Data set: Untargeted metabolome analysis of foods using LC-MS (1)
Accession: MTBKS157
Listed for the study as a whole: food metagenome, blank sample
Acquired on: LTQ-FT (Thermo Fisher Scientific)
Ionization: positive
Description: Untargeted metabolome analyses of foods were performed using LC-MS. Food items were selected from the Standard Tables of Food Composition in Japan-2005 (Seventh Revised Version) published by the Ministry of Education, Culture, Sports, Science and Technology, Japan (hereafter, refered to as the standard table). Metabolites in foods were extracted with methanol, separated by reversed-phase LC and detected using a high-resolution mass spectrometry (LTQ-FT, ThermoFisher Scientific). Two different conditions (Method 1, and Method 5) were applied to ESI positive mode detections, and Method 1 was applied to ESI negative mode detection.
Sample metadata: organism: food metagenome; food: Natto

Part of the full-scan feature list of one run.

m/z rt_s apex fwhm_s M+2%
696.307 2274 2.0e5 31 -
681.682 2278 1.1e6 16 -
572.237 2278 1.0e6 20 -
671.357 2278 7.6e5 16 -
329.150 2278 7.1e5 16 -
328.223 2278 5.5e5 20 -
812.380 2278 2.8e5 24 -
519.210 2278 2.7e5 44 -
792.340 2278 2.5e5 33 -
738.331 2282 1.1e6 39 -
373.244 2282 7.9e5 20 -
682.348 2282 7.3e5 28 -
399.261 2282 6.9e5 37 -
970.485 2282 6.5e5 24 44
843.411 2282 5.2e5 29 -
433.243 2282 5.1e5 25 -
848.385 2282 3.9e5 24 -
1067.024 2282 3.3e5 20 -
429.272 2282 3.1e5 41 -
660.331 2282 3.0e5 44 -
744.364 2282 2.5e5 28 -
566.356 2282 2.0e5 29 -
495.247 2282 1.7e5 61 -
561.801 2286 1.2e6 16 -
374.870 2286 1.1e6 20 -
542.621 2286 6.1e5 12 -
704.348 2286 5.8e5 29 -
946.476 2286 5.8e5 28 -
752.343 2286 3.9e5 25 -
534.300 2286 3.8e5 16 -
514.293 2286 3.3e5 45 -
1124.114 2286 3.1e5 20 -
610.559 2286 2.4e5 59 -
375.844 2286 1.9e5 25 -
706.692 2290 1.0e6 16 -
667.286 2290 5.1e5 37 -
614.738 2290 4.2e5 77 -
446.268 2290 3.9e5 69 -
813.934 2290 3.4e5 32 -
947.457 2290 3.3e5 41 -
587.337 2290 2.6e5 24 -
671.962 2290 2.3e5 45 -
366.202 2295 1.1e6 20 -
613.814 2295 5.8e5 69 -
544.264 2295 5.2e5 16 -
463.255 2295 3.4e5 33 -
681.864 2295 3.1e5 16 -
1088.515 2295 2.2e5 24 -
457.264 2295 2.1e5 16 -
336.191 2299 7.4e5 16 -
829.468 2299 1.7e5 37 -
522.257 2303 9.3e5 28 -
777.410 2303 8.6e5 24 -
1030.479 2303 7.4e5 16 -
485.781 2303 6.9e5 16 -
1029.481 2303 6.0e5 37 -
645.830 2303 5.2e5 52 -
731.370 2303 5.2e5 16 -
772.600 2303 2.3e5 28 -
1034.418 2303 1.9e5 20 -
594.302 2307 1.1e6 20 -
775.281 2307 6.8e5 41 -
631.325 2307 6.3e5 20 -
659.363 2307 5.1e5 49 -
417.271 2307 3.8e5 24 -
647.808 2307 2.7e5 29 -
948.399 2307 2.4e5 20 -
577.258 2307 1.7e5 29 -
302.207 2311 1.2e6 16 -
394.198 2311 9.8e5 16 -
365.169 2311 4.1e5 28 -
651.296 2311 3.6e5 32 -
516.971 2311 3.3e5 184 -
589.334 2311 3.0e5 37 -
787.380 2311 2.7e5 45 -
716.396 2315 1.3e6 28 -
562.295 2315 1.0e6 32 -
375.198 2315 7.8e5 20 -
301.212 2315 6.5e5 16 -
322.176 2315 6.5e5 16 -
536.260 2315 5.1e5 32 -
658.359 2315 4.9e5 16 -
691.329 2315 3.7e5 28 -
602.300 2315 2.5e5 41 -
966.136 2315 1.8e5 41 -
304.166 2319 9.6e5 20 -
362.208 2319 8.3e5 57 -
275.139 2319 7.5e5 45 -
788.437 2319 7.3e5 32 -
417.215 2319 7.0e5 24 -
374.231 2319 5.7e5 20 -
621.312 2319 5.3e5 28 -
971.459 2319 4.0e5 57 -
1120.620 2319 3.2e5 32 -
671.372 2319 3.0e5 16 -
884.396 2319 2.7e5 28 -
1150.555 2319 2.3e5 41 -
342.238 2323 1.3e6 24 -
490.266 2323 1.1e6 24 -
710.693 2323 1.0e6 20 -
542.948 2323 7.5e5 24 -
711.370 2323 7.1e5 28 -
786.371 2323 6.7e5 32 -
741.224 2323 5.6e5 36 -
767.345 2323 4.8e5 28 -
750.201 2323 4.4e5 115 -
469.302 2323 4.3e5 16 -
959.678 2323 4.0e5 219 -
764.877 2323 1.9e5 16 -
509.262 2327 6.0e5 32 -
336.192 2327 5.6e5 20 -
532.262 2327 5.6e5 24 -
437.241 2327 5.6e5 28 -
570.350 2327 4.7e5 12 -
671.473 2327 4.6e5 20 -
563.261 2327 4.3e5 20 -
760.378 2327 3.9e5 32 -
814.424 2327 3.8e5 24 -
545.766 2327 3.0e5 16 -
748.403 2327 2.1e5 32 -
920.709 2327 2.0e5 20 -
464.251 2331 9.0e5 24 -
943.481 2331 8.8e5 24 -
668.786 2331 7.3e5 24 -
1059.502 2331 5.4e5 24 -
733.342 2331 2.9e5 24 -
632.330 2335 1.2e6 24 -
1336.574 2335 1.2e6 20 -
1041.562 2335 8.8e5 24 -
870.495 2335 7.8e5 20 -
917.459 2335 6.1e5 20 -
592.764 2335 6.0e5 24 -
575.798 2335 5.4e5 16 -
688.249 2335 4.9e5 32 -
631.829 2335 4.7e5 24 -
562.949 2335 4.7e5 91 -
633.272 2339 1.2e6 20 -
423.224 2339 1.2e6 16 -
886.483 2339 9.4e5 20 -
791.417 2339 9.2e5 16 -
681.382 2339 9.1e5 16 -
819.922 2339 4.2e5 32 -
992.477 2339 3.5e5 32 -
707.021 2339 3.3e5 28 -
530.515 2339 2.8e5 28 -
973.459 2339 2.4e5 40 -
387.260 2339 2.1e5 32 -
508.296 2343 1.2e6 16 -
546.948 2343 8.2e5 28 -
1012.537 2343 7.9e5 24 -
530.319 2343 5.9e5 41 -
632.260 2343 5.3e5 41 -
573.308 2343 5.1e5 16 -
392.218 2343 5.0e5 20 -
948.440 2343 4.8e5 29 -
1083.517 2343 3.7e5 16 -
949.428 2343 2.8e5 28 -
866.410 2343 2.6e5 32 -
1127.599 2343 2.2e5 24 -
658.341 2347 8.0e5 28 -
577.300 2347 7.5e5 24 -
465.234 2347 6.9e5 36 -
602.342 2347 5.3e5 17 -
673.340 2347 3.1e5 16 -
680.833 2347 3.0e5 28 -
883.499 2347 2.4e5 32 -
613.689 2347 2.2e5 53 -
720.855 2351 1.2e6 29 -
457.266 2351 1.1e6 25 -
700.390 2351 8.5e5 21 -
435.260 2351 7.9e5 17 -
449.749 2351 7.6e5 21 -
711.353 2351 7.4e5 17 -
768.006 2351 4.8e5 28 -
517.715 2351 3.7e5 85 -
1066.540 2351 3.0e5 21 -
1124.108 2351 2.8e5 67 -
494.267 2355 1.1e6 16 -
500.307 2355 1.0e6 20 -
613.355 2355 7.0e5 35 -
595.658 2355 6.6e5 16 -
426.202 2355 5.6e5 20 -
767.335 2355 5.0e5 44 -
486.329 2355 3.8e5 16 -
782.378 2355 3.3e5 28 -
661.452 2360 1.0e6 23 -
545.225 2360 9.1e5 28 -
1001.411 2360 6.7e5 28 -
646.342 2360 4.5e5 16 -
508.186 2360 3.9e5 35 -
610.563 2360 2.6e5 170 -
679.329 2360 2.5e5 27 -
363.718 2360 2.5e5 23 -
640.407 2360 2.4e5 19 -
796.851 2360 2.3e5 36 -
594.387 2363 1.3e6 16 -
595.383 2363 4.6e5 44 -
381.184 2363 2.9e5 31 -
1120.595 2363 2.6e5 31 -
873.470 2363 2.4e5 28 -
